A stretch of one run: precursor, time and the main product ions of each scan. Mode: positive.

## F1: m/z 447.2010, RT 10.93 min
140.9701/7% 289.1152/8% 297.1743/3% 307.0727/4% 335.0245/3% 353.1757/68% 387.1024/4% 391.0708/100% 391.8471/4% 429.1028/8% 430.2318/5% 431.1713/4%

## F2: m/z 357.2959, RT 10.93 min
91.0531/5% 105.0323/13% 115.0375/32% 227.9221/17% 237.9177/4% 240.2291/26% 265.9371/2% 267.9643/35% 276.8141/3% 279.9531/2% 287.0030/6% 298.8441/6% 301.1154/3% 316.8540/100% 317.8568/6% 326.8491/26% 339.0010/2%

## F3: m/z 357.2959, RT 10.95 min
113.0579/9% 114.9624/42% 132.9728/21% 227.0591/21% 237.1424/2% 240.2773/18% 245.1064/100% 251.1759/3% 263.1759/5% 283.2137/2% 297.0711/3% 321.2214/4% 325.1267/2% 339.1696/18% 340.0896/3% 341.0582/4% 348.8361/3%

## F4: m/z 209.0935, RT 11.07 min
111.0759/3% 115.1161/6% 121.0079/9% 123.0907/9% 125.0339/3% 130.0894/4% 131.0056/27% 133.1710/2% 135.0800/13% 139.0846/13% 149.0844/7% 151.0579/12% 153.1326/16% 163.1371/11% 166.0001/4% 167.0765/10% 173.1625/14% 179.1661/4% 181.1128/13% 182.0884/3% 191.1403/100% 192.0671/10%

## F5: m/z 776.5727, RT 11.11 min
407.1589/3% 448.3991/4% 474.3234/3% 576.4355/3% 591.6276/100% 606.2906/4% 646.3286/3% 691.1797/7% 694.1443/3% 701.4115/3% 713.8428/3% 715.4985/5% 716.3651/5% 718.2963/9% 726.1161/8% 740.4387/5% 754.1362/3% 758.1277/14% 758.8527/5% 759.6149/18% 764.4664/5% 768.7141/3%

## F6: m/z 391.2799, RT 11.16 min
113.0640/28% 148.9685/90% 167.0073/18% 261.0517/23% 277.7652/2% 279.1249/100% 373.2605/7% 374.2712/2%

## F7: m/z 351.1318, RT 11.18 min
123.1190/5% 125.1126/9% 216.8304/7% 227.1315/5% 230.0691/6% 233.1740/7% 253.1052/5% 259.1934/13% 269.2569/8% 273.3268/5% 277.2383/11% 287.0413/8% 291.0580/25% 296.9225/4% 305.2656/44% 307.1378/10% 308.1975/7% 315.2736/9% 316.1514/14% 319.0011/9% 333.1781/100% 336.1839/5%

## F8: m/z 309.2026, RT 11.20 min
115.0570/8% 193.1447/3% 199.1611/3% 221.0437/57% 231.1302/6% 239.1384/4% 253.1442/100% 259.1866/3% 263.2010/11% 277.2135/48% 281.2413/3% 291.1768/16%

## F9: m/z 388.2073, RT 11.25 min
163.0814/7% 290.1208/2% 301.2487/3% 302.9114/3% 324.0968/2% 325.2583/6% 327.9142/8% 329.2628/2% 331.2996/8% 332.0626/29% 342.1500/3% 343.2707/10% 370.1172/17% 371.1591/100%

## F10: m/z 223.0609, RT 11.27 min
91.0532/1% 105.0323/18% 129.0684/1% 145.0629/5% 164.9555/5% 205.0985/2% 205.1545/1% 205.1908/1% 207.0296/52% 209.0089/28% 210.9876/1% 223.0609/100%

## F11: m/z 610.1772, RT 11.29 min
128.1054/3% 146.1155/2% 149.0428/17% 167.0535/2% 221.0811/29% 225.0394/3% 239.0912/11% 266.9942/4% 281.0475/17% 285.0061/27% 299.0576/17% 344.9727/4% 355.0652/100% 400.9791/10% 415.0310/7% 418.9917/5%

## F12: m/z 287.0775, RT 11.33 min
155.0483/2% 167.1727/3% 171.1195/3% 177.0475/100% 191.0677/2% 202.1404/3% 213.0412/2% 217.1212/2% 219.0465/3% 223.2265/3% 226.1449/28% 227.1857/9% 231.2464/4% 241.2661/7% 242.1214/3% 243.0817/4% 251.1352/4% 255.0829/3% 259.2104/5% 269.1601/39% 270.1915/20% 277.0276/3%

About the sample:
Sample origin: Homo sapiens
MS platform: LTQ Orbitrap Velos
Preparation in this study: MPLEx chloroform/methanol extraction of cell monolayers; lipid (organic) phase analysed by LC-MS/MS on an LTQ Orbitrap Velos, positive mode, C18 (HSST3) column.
Material: cultured lung cells, lipid extract
Time: 7 h
Treatment: pandemic H1N1 influenza virus (Cal04)
Method: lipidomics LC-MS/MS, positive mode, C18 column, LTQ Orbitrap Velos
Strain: Calu-3
Extract: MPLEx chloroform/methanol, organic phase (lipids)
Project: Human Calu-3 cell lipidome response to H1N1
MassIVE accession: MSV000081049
